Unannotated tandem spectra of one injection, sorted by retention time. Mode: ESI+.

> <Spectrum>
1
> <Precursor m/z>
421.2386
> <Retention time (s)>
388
63.065,11%
146.976,29%
147.982,12%
164.989,11%
198.786,11%
203.042,19%
219.233,10%
221.050,16%
247.069,12%
278.235,11%
290.131,11%
321.138,32%
322.149,14%
326.330,12%
333.172,25%
354.175,11%
365.145,17%
402.164,11%
405.158,15%
418.390,16%
419.174,28%
419.273,100%

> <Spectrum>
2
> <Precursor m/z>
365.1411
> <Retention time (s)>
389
104.990,100%
127.065,44%
128.979,53%
129.047,56%
136.069,51%
157.137,39%
172.946,45%
182.964,64%
211.062,29%
250.046,46%
261.162,52%
273.135,47%
283.835,35%
299.126,37%
309.940,41%
310.301,40%
313.199,73%
341.165,37%
341.243,37%
346.159,47%
347.675,16%

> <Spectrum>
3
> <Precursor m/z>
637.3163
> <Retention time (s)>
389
90.971,24%
121.058,19%
133.092,20%
134.997,24%
159.136,21%
165.084,20%
228.160,26%
237.841,20%
239.042,22%
283.111,23%
291.245,19%
292.232,24%
299.060,20%
302.971,20%
322.724,33%
359.228,26%
393.071,26%
525.203,21%
581.166,21%
581.243,100%
582.245,23%
635.151,20%

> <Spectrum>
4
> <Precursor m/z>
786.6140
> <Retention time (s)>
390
107.965,20%
184.069,100%
185.070,18%
208.015,27%
216.918,20%
339.283,41%
341.930,19%
361.339,16%
365.139,17%
366.132,21%
381.292,18%
411.938,15%
421.233,19%
446.337,16%
447.337,18%
524.079,19%
603.536,18%
605.566,22%
672.224,16%
695.762,20%
705.130,21%
770.685,16%

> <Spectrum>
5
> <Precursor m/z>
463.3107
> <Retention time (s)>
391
142.945,64%
165.974,58%
169.927,58%
225.054,61%
235.915,74%
250.927,83%
264.992,61%
277.051,60%
292.294,65%
294.312,100%
310.915,68%
312.325,76%
326.211,68%
329.146,71%
333.895,86%
363.369,79%
377.179,76%
390.268,61%
420.176,58%
437.179,69%
448.268,74%
461.327,61%

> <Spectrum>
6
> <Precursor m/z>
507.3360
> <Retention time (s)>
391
150.959,60%
156.068,81%
168.140,61%
184.167,91%
225.108,93%
228.223,83%
256.817,84%
258.053,79%
265.171,73%
277.148,73%
287.143,79%
288.141,84%
298.077,69%
302.154,79%
320.850,63%
365.298,63%
368.973,100%
401.091,94%
424.473,100%
461.254,67%
483.190,64%
499.955,69%

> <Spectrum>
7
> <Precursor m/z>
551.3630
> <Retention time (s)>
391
98.055,63%
120.084,63%
155.954,70%
173.061,67%
210.906,69%
223.076,69%
247.204,81%
270.272,67%
274.013,86%
276.896,77%
304.056,76%
362.198,80%
368.943,71%
386.015,100%
394.327,91%
403.330,76%
434.877,86%
479.231,74%
493.053,66%
504.280,64%
509.093,77%
527.469,70%

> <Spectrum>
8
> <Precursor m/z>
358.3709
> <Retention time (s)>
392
64.909,15%
106.082,23%
107.082,18%
107.963,21%
140.916,21%
156.922,15%
157.069,16%
199.872,16%
288.986,24%
297.335,28%
304.118,16%
311.273,16%
314.334,21%
315.346,17%
340.203,19%
340.352,100%
341.357,30%
341.816,15%
353.250,28%
354.006,19%
355.917,15%
356.335,20%

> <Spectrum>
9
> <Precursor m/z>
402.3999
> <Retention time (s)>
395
94.969,4%
102.082,9%
112.986,5%
132.099,7%
133.043,5%
143.188,4%
147.984,5%
180.954,4%
226.923,4%
226.944,5%
232.210,4%
272.944,6%
283.828,7%
296.323,7%
340.354,100%
341.356,48%
342.361,8%
357.229,5%
359.251,5%
369.138,5%
384.384,8%
387.143,7%

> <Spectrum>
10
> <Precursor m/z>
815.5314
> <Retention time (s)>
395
86.918,19%
130.918,15%
138.049,18%
158.960,20%
184.068,100%
185.073,17%
207.993,18%
248.221,17%
291.226,15%
292.110,18%
310.105,18%
373.147,15%
380.344,20%
419.185,21%
424.368,27%
437.197,24%
455.163,20%
456.154,15%
567.150,20%
629.545,32%
681.873,15%
813.618,17%

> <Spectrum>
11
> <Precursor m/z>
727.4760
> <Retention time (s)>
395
168.062,64%
206.049,78%
232.122,62%
269.298,51%
284.952,65%
288.932,55%
332.334,52%
369.937,61%
371.174,53%
372.167,49%
388.242,53%
398.295,58%
399.214,53%
400.227,49%
419.185,51%
440.383,61%
463.847,56%
610.903,56%
648.558,62%
666.486,71%
667.492,100%
688.205,54%

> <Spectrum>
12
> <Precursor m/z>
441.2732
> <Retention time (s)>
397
124.080,58%
147.075,77%
147.109,100%
162.038,86%
215.931,58%
218.950,65%
317.903,79%
333.924,89%
341.231,62%
357.097,76%
357.157,64%
358.855,70%
371.155,71%
378.732,56%
381.273,71%
383.152,79%
385.167,59%
422.434,91%
426.138,71%
430.305,76%
438.186,73%
438.257,61%

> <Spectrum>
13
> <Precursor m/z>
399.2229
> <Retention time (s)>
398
115.051,12%
135.078,16%
153.050,15%
159.007,31%
165.089,13%
180.943,14%
194.936,12%
212.136,13%
244.167,15%
298.306,14%
310.048,15%
314.256,15%
315.255,15%
321.913,12%
336.288,13%
337.182,12%
340.355,100%
352.010,15%
354.318,13%
382.312,15%
383.325,12%
386.324,13%

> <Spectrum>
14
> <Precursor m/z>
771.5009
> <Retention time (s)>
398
149.124,24%
182.970,23%
184.067,100%
221.134,29%
249.081,25%
264.927,24%
363.282,34%
382.279,23%
391.223,22%
399.213,26%
415.211,24%
449.300,24%
504.127,23%
509.251,28%
553.259,36%
562.818,22%
648.826,34%
662.904,24%
700.198,22%
709.505,22%
767.534,24%
767.605,23%

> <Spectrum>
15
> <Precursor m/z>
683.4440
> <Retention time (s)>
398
104.101,89%
122.093,63%
160.003,82%
175.006,67%
215.809,100%
264.257,70%
313.202,64%
327.182,71%
342.254,86%
381.257,63%
393.233,93%
399.169,63%
400.207,78%
437.212,64%
484.235,70%
493.207,64%
510.846,77%
553.853,63%
567.780,74%
569.393,82%
573.116,77%
681.847,63%

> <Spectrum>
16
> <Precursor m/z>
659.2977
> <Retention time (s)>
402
131.064,59%
133.012,48%
133.081,75%
177.103,96%
209.107,48%
225.000,58%
247.205,54%
254.902,51%
273.230,51%
281.000,48%
282.917,53%
292.232,55%
301.142,100%
357.229,60%
363.343,57%
407.938,57%
453.841,68%
462.435,73%
559.091,59%
570.771,51%
611.345,72%
622.604,60%

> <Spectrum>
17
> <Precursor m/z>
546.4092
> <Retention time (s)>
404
119.080,20%
133.081,21%
167.099,19%
191.138,21%
193.118,19%
194.939,20%
209.121,24%
211.132,19%
235.130,25%
247.197,43%
248.202,36%
269.047,21%
270.298,26%
271.139,19%
273.217,21%
291.231,100%
335.246,28%
388.243,29%
403.234,20%
487.276,36%
488.275,24%
531.387,19%

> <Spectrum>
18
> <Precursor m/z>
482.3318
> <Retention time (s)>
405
117.061,24%
146.107,21%
165.084,22%
209.110,43%
216.130,30%
223.017,22%
230.072,32%
239.199,23%
247.210,24%
248.221,24%
261.008,23%
291.228,38%
308.918,23%
324.324,23%
341.303,100%
342.305,39%
347.078,22%
355.899,21%
408.424,29%
408.714,31%
462.452,25%
464.336,24%

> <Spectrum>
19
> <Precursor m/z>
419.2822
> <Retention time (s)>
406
125.059,56%
127.038,48%
135.043,65%
142.053,100%
146.976,60%
150.024,50%
153.031,49%
155.070,49%
171.005,64%
221.054,60%
271.064,59%
292.127,63%
293.133,79%
295.127,62%
307.116,49%
319.747,65%
322.138,51%
342.887,57%
384.161,57%
391.058,59%
395.695,48%
399.249,48%

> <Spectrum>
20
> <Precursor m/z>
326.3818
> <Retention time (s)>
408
102.962,17%
119.076,49%
128.018,22%
135.034,4%
161.090,25%
172.787,28%
173.040,16%
180.147,14%
185.053,21%
186.214,100%
187.211,8%
196.905,23%
199.131,16%
216.028,26%
251.861,22%
277.085,16%
277.877,4%
282.994,25%
312.154,9%
313.185,15%

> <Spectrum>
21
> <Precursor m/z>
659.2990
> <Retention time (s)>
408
97.096,73%
118.080,83%
163.106,76%
168.065,100%
173.109,74%
241.135,70%
260.173,62%
271.074,62%
278.883,65%
301.204,80%
331.216,76%
369.222,64%
408.284,80%
423.260,68%
440.267,74%
472.171,77%
528.104,67%
554.238,73%
582.236,64%
590.512,79%
601.333,68%
656.298,64%

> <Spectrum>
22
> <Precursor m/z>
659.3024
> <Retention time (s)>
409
164.915,60%
192.036,75%
226.953,79%
298.242,76%
324.191,100%
330.910,73%
331.220,63%
343.182,61%
353.269,76%
422.234,73%
427.273,79%
434.144,72%
446.160,73%
489.239,61%
502.891,67%
528.644,99%
539.601,66%
554.228,69%
583.239,61%
612.340,66%
640.392,66%
657.377,81%

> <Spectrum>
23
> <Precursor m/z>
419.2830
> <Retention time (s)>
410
96.122,27%
111.034,27%
112.040,28%
135.073,32%
153.032,26%
155.006,35%
174.854,30%
199.083,42%
200.974,28%
226.947,27%
256.967,27%
258.049,36%
259.926,29%
268.085,26%
284.291,47%
293.133,100%
293.175,32%
329.052,32%
333.164,42%
367.160,31%
376.185,28%
386.790,32%

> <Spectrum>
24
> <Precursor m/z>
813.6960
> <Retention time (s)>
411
135.006,16%
147.097,15%
184.067,100%
185.073,28%
274.086,12%
294.949,13%
339.298,11%
353.946,12%
408.863,12%
413.094,11%
458.239,15%
530.819,12%
566.918,17%
628.640,12%
628.924,18%
629.579,13%
632.186,16%
663.801,16%
670.610,12%
729.614,12%
758.549,12%
810.534,13%

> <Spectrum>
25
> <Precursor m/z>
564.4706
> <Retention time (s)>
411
144.075,83%
233.039,74%
242.274,100%
270.275,92%
271.277,74%
279.105,71%
301.975,77%
318.002,68%
341.018,76%
341.184,74%
343.190,70%
354.890,80%
377.251,67%
389.204,70%
391.204,79%
396.840,73%
444.166,71%
445.803,83%
509.772,88%
512.246,83%
533.324,73%
546.439,67%

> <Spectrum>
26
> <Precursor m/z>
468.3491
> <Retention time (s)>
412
156.967,31%
173.072,30%
207.158,29%
234.792,29%
259.945,34%
294.311,100%
295.312,32%
298.984,31%
304.875,26%
305.174,30%
309.128,27%
311.146,28%
311.185,25%
312.327,28%
329.930,33%
355.310,27%
362.755,27%
370.886,28%
392.292,46%
406.244,36%
412.249,31%
435.326,26%

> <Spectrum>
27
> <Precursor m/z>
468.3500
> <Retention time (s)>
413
98.987,19%
119.876,19%
155.002,34%
189.028,26%
198.040,21%
230.902,19%
231.168,20%
255.225,21%
270.268,23%
281.046,18%
294.314,100%
294.355,28%
295.320,40%
312.326,21%
313.325,18%
371.289,20%
385.304,27%
392.296,20%
421.204,21%
435.961,22%
441.382,21%
465.326,21%

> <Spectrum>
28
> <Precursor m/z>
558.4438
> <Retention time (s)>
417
152.999,24%
220.936,31%
251.016,24%
256.256,52%
257.268,25%
257.292,27%
260.044,26%
261.210,33%
262.975,36%
273.174,24%
319.188,25%
338.104,31%
342.132,32%
392.697,26%
412.180,25%
440.814,24%
451.145,25%
460.234,26%
485.716,29%
554.983,32%
556.516,30%
558.437,100%

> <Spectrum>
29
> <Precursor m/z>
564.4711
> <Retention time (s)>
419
122.065,28%
184.067,39%
243.172,29%
261.223,40%
265.135,30%
270.278,100%
271.273,32%
279.045,32%
306.186,36%
321.207,34%
354.167,29%
370.228,39%
381.187,38%
405.226,27%
448.976,36%
466.185,29%
479.357,39%
501.291,41%
505.299,36%
546.457,32%
562.389,47%
562.695,36%

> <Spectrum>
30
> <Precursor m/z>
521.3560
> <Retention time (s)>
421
102.059,95%
140.074,100%
147.111,91%
156.987,73%
184.067,84%
191.102,73%
253.135,69%
264.122,67%
266.130,83%
321.161,97%
331.207,75%
339.294,70%
393.849,75%
395.275,87%
397.859,97%
409.659,89%
435.222,86%
439.916,77%
457.178,67%
461.327,92%
511.327,84%
517.401,81%

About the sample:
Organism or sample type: Homo sapiens
MS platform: maXis
Preparation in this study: Sputum extracted sequentially with ethyl acetate then methanol, dried, redissolved in methanol; Bruker maXis qTOF, water/acetonitrile gradient with 0.1% formic acid, positive mode data-dependent MS/MS.
Sample: material: sputum; clinical group: cystic fibrosis; extract: ethyl acetate then methanol
Project: Old Sputum Longitudinal
Repository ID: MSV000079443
